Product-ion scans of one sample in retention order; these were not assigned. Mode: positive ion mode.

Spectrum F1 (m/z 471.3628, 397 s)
89.0659 42
93.0766 8
119.0572 6
119.0936 5
121.0730 98
122.0762 9
133.0949 42
135.0897 7
147.0905 35
149.1060 12
150.0777 5
159.1273 5
163.1227 7
165.1022 58
166.1055 7
177.1265 11
209.1312 15
233.2057 100
234.2092 19
277.2349 54
278.2383 11
359.2300 11

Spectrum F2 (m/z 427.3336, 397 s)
89.0660 28
91.0608 4
93.0760 9
118.0857 4
119.0937 5
121.0730 100
122.0765 9
133.0950 26
135.0899 5
147.0903 23
149.1064 7
150.0784 4
163.1221 4
165.1021 46
166.1059 7
177.1362 6
209.1309 11
233.2060 58
234.2089 11
277.2349 25
278.2373 5
315.2014 12

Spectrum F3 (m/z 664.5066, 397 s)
89.0660 38
121.0729 21
131.0791 7
133.0950 86
147.0904 17
149.1059 7
165.1022 30
175.1088 7
177.1243 41
191.1196 7
209.1314 12
221.1532 10
233.2060 71
234.2095 13
259.2230 9
277.2352 100
278.2387 21
321.2643 16
535.3458 10
647.4788 33
648.4819 14
664.5061 38

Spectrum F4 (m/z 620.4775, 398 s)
89.0660 38
121.0731 24
131.0791 5
133.0950 83
134.0985 6
147.0904 18
149.1062 8
165.1023 34
177.1241 38
191.1200 7
209.1314 14
221.1536 9
233.2059 74
234.2096 14
259.2230 8
277.2350 100
278.2386 21
321.2639 15
491.3176 15
603.4498 33
604.4530 13
620.4767 24

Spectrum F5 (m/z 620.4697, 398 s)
89.0648 42
121.0715 28
131.0776 6
133.0933 84
134.0969 6
147.0886 20
149.1041 8
165.1001 35
177.1221 39
191.1172 7
209.1288 14
221.1507 9
233.2030 77
234.2065 14
259.2200 9
277.2315 100
278.2352 21
321.2599 14
491.3112 16
603.4421 32
604.4454 13
620.4693 24

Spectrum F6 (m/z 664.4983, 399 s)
89.0647 40
121.0714 21
131.0775 7
133.0933 88
147.0886 18
149.1043 7
165.1003 30
175.1068 7
177.1220 42
191.1174 7
209.1286 13
221.1502 11
233.2032 73
234.2065 12
259.2197 10
277.2316 100
278.2355 20
321.2601 16
535.3399 11
647.4705 35
648.4735 14
664.4977 38

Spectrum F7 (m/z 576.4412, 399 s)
89.0648 40
121.0715 34
133.0932 79
134.0968 6
147.0886 21
149.1042 8
165.1001 45
177.1221 35
191.1172 6
209.1286 17
221.1503 8
233.2028 80
234.2063 16
259.2198 7
277.2314 100
278.2348 22
321.2593 13
447.2827 24
448.2861 7
559.4134 32
560.4159 11
576.4410 14

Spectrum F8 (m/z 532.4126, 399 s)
89.0648 43
121.0715 53
133.0932 78
134.0965 6
147.0885 25
149.1042 9
165.1001 58
166.1039 7
177.1222 33
209.1287 24
221.1508 6
233.2031 99
234.2063 18
259.2197 6
277.2315 100
278.2347 20
315.1975 6
321.2598 11
403.2542 39
404.2576 9
515.3853 26
516.3879 9

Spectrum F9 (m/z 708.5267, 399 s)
89.0649 42
121.0716 20
131.0777 9
133.0932 96
147.0886 17
149.1044 7
165.1001 27
175.1066 9
177.1221 46
191.1169 7
209.1286 12
221.1502 12
233.2031 69
234.2063 13
259.2202 11
277.2315 100
278.2351 21
321.2603 17
579.3675 8
691.4995 34
692.5022 16
708.5262 56

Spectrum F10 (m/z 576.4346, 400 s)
89.0639 45
121.0700 35
133.0917 81
134.0953 7
147.0869 23
149.1026 8
165.0982 45
177.1200 35
191.1150 6
209.1261 16
221.1482 8
233.2001 84
234.2037 16
259.2168 7
277.2281 100
278.2318 22
321.2561 12
447.2770 23
448.2807 7
559.4068 31
560.4100 12
576.4335 13

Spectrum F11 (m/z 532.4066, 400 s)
89.0637 44
121.0701 54
133.0917 81
134.0951 6
147.0868 27
149.1027 9
165.0982 59
166.1014 7
177.1200 34
191.1149 6
209.1262 24
221.1479 6
233.2002 95
234.2034 17
277.2282 100
278.2317 21
315.1935 7
321.2558 12
403.2492 42
404.2531 9
515.3790 29
516.3826 10

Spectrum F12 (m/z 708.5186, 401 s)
87.0481 8
89.0638 41
121.0700 18
131.0761 9
133.0918 94
147.0867 18
149.1028 8
165.0981 28
175.1042 10
177.1200 49
209.1262 11
221.1480 12
233.2003 68
234.2035 12
259.2167 10
277.2284 100
278.2318 22
321.2561 15
579.3618 9
691.4911 35
692.4935 16
708.5180 58

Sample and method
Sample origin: Homo sapiens
Mass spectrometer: maXis
Preparation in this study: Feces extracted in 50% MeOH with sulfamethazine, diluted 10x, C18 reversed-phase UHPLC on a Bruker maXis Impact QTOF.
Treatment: with buffer
Clinical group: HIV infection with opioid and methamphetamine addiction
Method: C18 RP-UHPLC, Bruker maXis Impact
Material: feces
Extract: 50% methanol
Title: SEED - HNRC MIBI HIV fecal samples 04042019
